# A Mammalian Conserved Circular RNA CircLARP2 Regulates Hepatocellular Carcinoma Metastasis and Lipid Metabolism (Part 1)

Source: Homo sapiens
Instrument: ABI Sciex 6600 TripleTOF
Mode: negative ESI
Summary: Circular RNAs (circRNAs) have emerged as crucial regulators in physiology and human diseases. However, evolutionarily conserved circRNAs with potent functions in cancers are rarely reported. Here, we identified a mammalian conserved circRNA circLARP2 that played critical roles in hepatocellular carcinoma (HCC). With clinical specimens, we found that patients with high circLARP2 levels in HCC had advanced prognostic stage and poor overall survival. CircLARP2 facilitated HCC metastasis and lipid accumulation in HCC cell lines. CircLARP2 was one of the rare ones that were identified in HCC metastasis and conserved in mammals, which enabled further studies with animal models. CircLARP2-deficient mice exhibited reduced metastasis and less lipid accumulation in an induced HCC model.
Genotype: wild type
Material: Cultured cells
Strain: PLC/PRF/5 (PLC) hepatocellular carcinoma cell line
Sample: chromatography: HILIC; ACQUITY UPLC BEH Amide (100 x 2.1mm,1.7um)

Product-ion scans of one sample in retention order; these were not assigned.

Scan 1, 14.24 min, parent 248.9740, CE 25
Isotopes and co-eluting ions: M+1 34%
| m/z | rel. int. |
|---|---|
| 112.9850 | 42 |
| 248.9741 | 100 |

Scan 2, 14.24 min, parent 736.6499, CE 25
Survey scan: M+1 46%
| m/z | rel. int. |
|---|---|
| 89.0236 | 100 |
| 301.9008 | 6 |

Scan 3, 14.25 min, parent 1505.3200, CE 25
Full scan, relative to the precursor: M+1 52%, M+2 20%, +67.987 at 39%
| m/z | rel. int. |
|---|---|
| 88.7339 | 69 |
| 170.3643 | 66 |
| 180.7740 | 59 |
| 191.9978 | 58 |
| 648.6312 | 89 |
| 649.6358 | 84 |
| 811.6917 | 100 |

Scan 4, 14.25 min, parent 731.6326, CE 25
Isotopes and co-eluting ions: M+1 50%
| m/z | rel. int. |
|---|---|
| 82.9532 | 37 |
| 84.0082 | 100 |
| 170.1107 | 18 |
| 224.1340 | 20 |
| 288.2296 | 18 |
| 307.0074 | 24 |
| 310.6664 | 20 |
| 310.7091 | 23 |
| 314.3619 | 21 |
| 386.0779 | 21 |
| 646.6096 | 24 |

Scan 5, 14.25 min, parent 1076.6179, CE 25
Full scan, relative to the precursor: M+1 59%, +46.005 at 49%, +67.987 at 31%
| m/z | rel. int. |
|---|---|
| 112.9851 | 90 |
| 118.9656 | 21 |
| 202.9872 | 46 |
| 265.1487 | 43 |
| 414.4144 | 21 |
| 449.7367 | 21 |
| 469.9128 | 20 |
| 787.7991 | 19 |
| 894.6450 | 100 |
| 962.6198 | 31 |

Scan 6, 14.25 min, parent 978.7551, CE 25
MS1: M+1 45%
| m/z | rel. int. |
|---|---|
| 164.9280 | 18 |
| 166.9243 | 16 |
| 253.2188 | 100 |
| 279.2333 | 88 |
| 281.2496 | 63 |
| 283.2659 | 56 |
| 301.9480 | 30 |
| 306.7242 | 18 |
| 401.4535 | 17 |
| 526.1340 | 19 |
| 546.6669 | 17 |
| 978.7577 | 85 |

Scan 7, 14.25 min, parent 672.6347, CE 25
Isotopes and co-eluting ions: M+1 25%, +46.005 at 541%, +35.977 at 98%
| m/z | rel. int. |
|---|---|
| 150.9746 | 9 |
| 152.9957 | 10 |
| 233.1007 | 11 |
| 261.2246 | 14 |
| 263.2378 | 11 |
| 390.3750 | 17 |
| 392.3890 | 11 |
| 418.4077 | 39 |
| 642.6236 | 16 |
| 672.6344 | 100 |

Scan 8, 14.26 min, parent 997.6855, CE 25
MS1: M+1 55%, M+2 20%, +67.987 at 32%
| m/z | rel. int. |
|---|---|
| 112.9849 | 100 |
| 180.9731 | 10 |
| 801.6913 | 7 |

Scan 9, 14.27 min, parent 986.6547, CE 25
| m/z | rel. int. |
|---|---|
| 83.0136 | 5 |
| 85.0290 | 9 |
| 87.0081 | 8 |
| 89.0236 | 100 |
| 95.0129 | 5 |
| 97.0286 | 7 |
| 101.0237 | 76 |
| 102.9562 | 8 |
| 113.0238 | 54 |
| 119.0344 | 44 |
| 131.0345 | 7 |
| 143.0349 | 18 |
| 146.9608 | 22 |
| 149.0457 | 7 |
| 161.0450 | 31 |
| 174.9563 | 48 |
| 179.0561 | 40 |
| 303.2347 | 17 |
| 329.2509 | 15 |
| 339.1992 | 5 |
| 381.3747 | 7 |
| 444.7097 | 4 |
| 662.6448 | 35 |
| 806.6917 | 15 |
| 824.7007 | 24 |

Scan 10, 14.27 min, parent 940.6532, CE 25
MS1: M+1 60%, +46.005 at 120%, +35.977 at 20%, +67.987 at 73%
| m/z | rel. int. |
|---|---|
| 82.8971 | 10 |
| 90.0599 | 10 |
| 112.9848 | 100 |
| 126.9046 | 15 |
| 128.9589 | 42 |
| 202.9876 | 14 |
| 221.1575 | 11 |
| 236.1064 | 22 |
| 279.2319 | 14 |
| 281.2487 | 19 |
| 293.1763 | 19 |
| 305.2500 | 50 |
| 367.3581 | 18 |
| 391.4616 | 12 |
| 464.9756 | 11 |
| 761.3693 | 11 |
| 799.2366 | 11 |
| 872.6772 | 12 |
| 880.6831 | 39 |
| 894.6403 | 30 |

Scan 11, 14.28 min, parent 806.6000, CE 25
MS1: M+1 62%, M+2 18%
| m/z | rel. int. |
|---|---|
| 100.9330 | 18 |
| 115.9201 | 100 |
| 158.9753 | 74 |
| 255.2335 | 6 |
| 281.2499 | 8 |
| 282.2536 | 8 |
| 303.2358 | 4 |
| 489.4476 | 5 |
| 746.5737 | 6 |

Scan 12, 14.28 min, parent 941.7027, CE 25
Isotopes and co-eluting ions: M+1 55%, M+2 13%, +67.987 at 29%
| m/z | rel. int. |
|---|---|
| 112.9851 | 100 |
| 813.6907 | 7 |
